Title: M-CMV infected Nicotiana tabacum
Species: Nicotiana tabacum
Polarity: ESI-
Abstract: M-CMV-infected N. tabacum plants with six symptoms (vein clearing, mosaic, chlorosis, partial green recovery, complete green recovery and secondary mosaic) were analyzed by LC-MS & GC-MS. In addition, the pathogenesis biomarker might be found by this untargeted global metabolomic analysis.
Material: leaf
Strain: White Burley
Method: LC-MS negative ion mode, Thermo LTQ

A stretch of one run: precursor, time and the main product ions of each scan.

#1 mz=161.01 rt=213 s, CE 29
strong (>30%): 72.83 88.71 100.89 112.82 116.84 131.01 132.85 142.76
medium (5-30%): 58.82 70.86 82.77 84.88 96.89 100.15 114.87 124.68 129.92 160.83

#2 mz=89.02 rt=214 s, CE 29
strong (>30%): 88.76
weak (<5%): 60.99 70.89 75.94

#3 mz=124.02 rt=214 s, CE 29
strong (>30%): 61.86 79.65 104.88 123.73
medium (5-30%): 61.17 90.77 91.80 92.93 96.73 103.80 105.91
weak (<5%): 58.91 59.78 68.70 80.83 107.89 120.84

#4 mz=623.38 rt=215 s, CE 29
strong (>30%): 207.10 224.96 243.08 317.14 443.34 461.25 605.35
medium (5-30%): 208.11 263.14 299.10 305.14 397.15 415.21 444.43 489.27 490.43 531.19 606.49

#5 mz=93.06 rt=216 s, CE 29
strong (>30%): 92.79
weak (<5%): 72.93

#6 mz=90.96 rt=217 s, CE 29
strong (>30%): 90.71
weak (<5%): 59.95 63.09 70.92 71.94 73.02

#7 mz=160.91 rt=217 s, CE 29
strong (>30%): 72.77 88.81 100.86 112.87 116.86 130.87 132.79 160.90
medium (5-30%): 58.72 82.77 84.71 96.74 98.69 113.78 114.76 116.09 130.05 142.99

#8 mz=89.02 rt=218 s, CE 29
strong (>30%): 88.72
weak (<5%): 74.91

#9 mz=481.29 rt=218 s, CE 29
strong (>30%): 307.09 449.07
medium (5-30%): 172.99 308.22 450.12
weak (<5%): 274.99

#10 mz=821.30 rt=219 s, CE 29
strong (>30%): 698.37
medium (5-30%): 789.39 803.39
weak (<5%): 666.40

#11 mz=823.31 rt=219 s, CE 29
strong (>30%): 698.43 699.31
medium (5-30%): 789.44 803.42
weak (<5%): 666.36 790.43 804.44

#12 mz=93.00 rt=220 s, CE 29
strong (>30%): 92.74
weak (<5%): 59.89 61.91 74.88 90.88

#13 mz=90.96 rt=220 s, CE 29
strong (>30%): 90.79
weak (<5%): 76.94

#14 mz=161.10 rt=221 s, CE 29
strong (>30%): 72.82 88.76 100.74 112.71 116.82 130.95 132.74 142.96 161.04
medium (5-30%): 58.74 70.80 82.78 84.90 86.73 96.89 114.92 124.78 129.99

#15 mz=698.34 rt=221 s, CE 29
strong (>30%): 666.40 667.37

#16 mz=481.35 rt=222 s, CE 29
strong (>30%): 449.14
medium (5-30%): 173.01 450.25
weak (<5%): 307.03

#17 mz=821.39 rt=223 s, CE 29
strong (>30%): 698.36 803.35
medium (5-30%): 699.41 804.37
weak (<5%): 656.31 657.50 666.34 771.27 789.39

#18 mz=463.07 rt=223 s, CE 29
strong (>30%): 209.03 445.12
medium (5-30%): 252.98

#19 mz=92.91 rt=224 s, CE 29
strong (>30%): 92.82
medium (5-30%): 92.02

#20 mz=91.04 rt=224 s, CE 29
strong (>30%): 90.73
weak (<5%): 89.01

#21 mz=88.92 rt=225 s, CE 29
strong (>30%): 88.71
medium (5-30%): 87.77

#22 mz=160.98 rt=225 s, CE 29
strong (>30%): 88.85 100.88 112.80 116.71 130.93 133.00 142.93
medium (5-30%): 58.77 70.76 72.82 82.82 84.89 96.86 98.92 114.72 129.91 140.94 160.92

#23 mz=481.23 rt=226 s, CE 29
strong (>30%): 449.21
medium (5-30%): 172.76 450.31
weak (<5%): 275.17 307.15

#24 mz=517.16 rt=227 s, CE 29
strong (>30%): 351.09
medium (5-30%): 214.99 337.17 352.13
weak (<5%): 172.95 190.98 308.04

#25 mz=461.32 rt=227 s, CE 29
strong (>30%): 207.04 225.06
medium (5-30%): 163.05 208.05 226.01 243.01 252.95 299.09
weak (<5%): 181.03 244.14 300.27 317.23 443.21

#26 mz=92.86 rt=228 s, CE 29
strong (>30%): 92.78
weak (<5%): 60.89 61.93 90.96

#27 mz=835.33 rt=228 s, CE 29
strong (>30%): 803.32
medium (5-30%): 771.40 804.37
weak (<5%): 712.25

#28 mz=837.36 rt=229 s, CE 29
strong (>30%): 803.52 804.33
medium (5-30%): 771.56 772.52 805.37
weak (<5%): 712.46

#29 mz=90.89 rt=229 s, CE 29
strong (>30%): 90.82
medium (5-30%): 89.74

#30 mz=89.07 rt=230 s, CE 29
strong (>30%): 88.69
weak (<5%): 74.88

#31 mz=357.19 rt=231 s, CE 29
strong (>30%): 240.92
medium (5-30%): 241.94
weak (<5%): 181.02 237.11 357.18

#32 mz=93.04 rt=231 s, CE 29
strong (>30%): 92.80
weak (<5%): 91.88

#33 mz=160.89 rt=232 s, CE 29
strong (>30%): 96.86 100.83 112.83 116.79 130.88 132.89 142.87
medium (5-30%): 58.79 72.81 82.84 84.78 86.83 88.75 98.73 114.69 124.80 130.09 160.95

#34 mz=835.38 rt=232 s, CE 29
strong (>30%): 771.47 803.35
medium (5-30%): 712.41 727.36 772.42 804.38

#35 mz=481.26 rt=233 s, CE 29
strong (>30%): 172.84 449.21
medium (5-30%): 275.04 307.10
weak (<5%): 173.94 176.95 450.14

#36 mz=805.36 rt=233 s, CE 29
strong (>30%): 773.33 774.36
medium (5-30%): 682.31 729.46 730.43
weak (<5%): 606.30 650.36 651.39 683.43 687.36

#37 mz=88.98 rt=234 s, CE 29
strong (>30%): 88.74
weak (<5%): 70.82

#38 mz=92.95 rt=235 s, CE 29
strong (>30%): 92.78
weak (<5%): 59.91 61.97 71.89 73.89

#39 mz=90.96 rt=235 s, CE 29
strong (>30%): 90.75
weak (<5%): 76.04 88.86

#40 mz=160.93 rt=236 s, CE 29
strong (>30%): 72.78 96.78 100.83 112.80 116.70 130.84 132.93
medium (5-30%): 58.74 82.72 84.73 86.81 88.91 98.85 114.74 124.86 128.78 142.95 161.01

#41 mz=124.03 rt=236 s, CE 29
strong (>30%): 61.75 79.03 79.82 123.93
medium (5-30%): 59.88 90.81 91.75 92.87 96.84 103.99 104.85 105.92
weak (<5%): 60.78 80.86 107.83

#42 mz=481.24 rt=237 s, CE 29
strong (>30%): 449.12
medium (5-30%): 172.96 275.04 307.04 450.13
weak (<5%): 231.04

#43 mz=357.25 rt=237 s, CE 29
strong (>30%): 240.87
medium (5-30%): 241.98
weak (<5%): 237.17 357.32

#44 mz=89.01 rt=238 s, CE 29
strong (>30%): 88.70
weak (<5%): 61.03 75.89

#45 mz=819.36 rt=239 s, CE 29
strong (>30%): 517.16
medium (5-30%): 301.13 518.19 775.36 787.30 788.34
weak (<5%): 257.10 337.17 696.29 697.44 743.35 747.37 776.45

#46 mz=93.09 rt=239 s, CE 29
strong (>30%): 92.72
weak (<5%): 62.01

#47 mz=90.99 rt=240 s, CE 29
strong (>30%): 90.77
weak (<5%): 70.94

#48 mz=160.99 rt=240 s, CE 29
strong (>30%): 72.72 88.71 96.74 100.80 112.87 116.89 130.91 132.77 142.98 160.97
medium (5-30%): 58.82 70.75 82.99 84.83 98.77 114.96 116.11 129.86

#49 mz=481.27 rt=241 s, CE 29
strong (>30%): 449.21
weak (<5%): 450.21

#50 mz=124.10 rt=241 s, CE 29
strong (>30%): 61.71 79.32 123.91
medium (5-30%): 59.92 79.92 90.76 96.94 103.84 104.91
weak (<5%): 75.95 80.63 91.77 92.75 105.79

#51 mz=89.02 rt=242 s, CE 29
strong (>30%): 88.71
weak (<5%): 70.85

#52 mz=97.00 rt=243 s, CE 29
strong (>30%): 96.68
weak (<5%): 52.64

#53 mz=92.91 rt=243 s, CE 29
strong (>30%): 92.71

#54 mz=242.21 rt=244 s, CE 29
strong (>30%): 181.05 225.04
medium (5-30%): 182.07 226.13

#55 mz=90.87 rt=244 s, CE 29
strong (>30%): 90.91
medium (5-30%): 90.01

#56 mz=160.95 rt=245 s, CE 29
strong (>30%): 88.82 96.89 100.82 112.74 116.90 130.96 132.86 142.92
medium (5-30%): 58.77 72.83 82.89 84.80 86.87 114.88 116.17 124.79 130.02 160.99

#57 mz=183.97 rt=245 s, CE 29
strong (>30%): 88.81 120.87 138.98 145.99 146.94 164.90 166.04
medium (5-30%): 90.81 91.66 92.88 119.85 122.04 122.78 133.00 139.93 140.97 153.03 154.48

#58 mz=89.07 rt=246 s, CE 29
strong (>30%): 88.75
medium (5-30%): 87.82

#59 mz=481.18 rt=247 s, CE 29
strong (>30%): 449.24
medium (5-30%): 172.79 450.27
weak (<5%): 274.96 307.19

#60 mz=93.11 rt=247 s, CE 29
strong (>30%): 92.76
weak (<5%): 91.79

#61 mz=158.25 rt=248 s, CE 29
strong (>30%): 158.03
medium (5-30%): 157.08

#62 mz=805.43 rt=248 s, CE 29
strong (>30%): 773.33
medium (5-30%): 774.37
weak (<5%): 682.41

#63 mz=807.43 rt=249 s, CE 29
strong (>30%): 773.48 774.38
medium (5-30%): 775.36
weak (<5%): 682.40

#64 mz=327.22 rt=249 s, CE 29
strong (>30%): 211.05 229.02 291.14
medium (5-30%): 170.95 209.08 212.13 220.97 230.15 239.03 247.22 292.19 309.28
weak (<5%): 164.97 184.96 193.18 227.12 273.21 310.23

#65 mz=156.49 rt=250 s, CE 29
strong (>30%): 156.43
weak (<5%): 112.98 114.14 120.06 137.10 137.97 138.93

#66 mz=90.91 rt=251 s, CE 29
strong (>30%): 90.71
weak (<5%): 59.95 72.93

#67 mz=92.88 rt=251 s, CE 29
strong (>30%): 92.83
weak (<5%): 60.06 72.90

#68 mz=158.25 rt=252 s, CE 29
strong (>30%): 158.14
medium (5-30%): 157.23

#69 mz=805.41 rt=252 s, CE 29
strong (>30%): 773.48 774.48
medium (5-30%): 682.20 729.43 772.41
weak (<5%): 593.37 650.26 651.40 683.31 728.32 730.51

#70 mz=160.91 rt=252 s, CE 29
strong (>30%): 72.75 96.86 100.86 112.87 116.81 130.84 132.79 142.93 161.02
medium (5-30%): 58.60 82.83 84.82 88.80 98.91 114.70 115.67 128.84 129.75

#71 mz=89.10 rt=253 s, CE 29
strong (>30%): 88.71
medium (5-30%): 87.73

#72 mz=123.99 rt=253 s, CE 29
strong (>30%): 61.66 79.65 104.93 123.86
medium (5-30%): 90.81 91.88 92.85 103.89
weak (<5%): 59.69 60.71 76.91 96.73 105.95

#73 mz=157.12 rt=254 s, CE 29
strong (>30%): 157.19
weak (<5%): 112.13 113.04 138.07 139.03

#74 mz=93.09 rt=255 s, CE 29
strong (>30%): 92.69
weak (<5%): 72.93
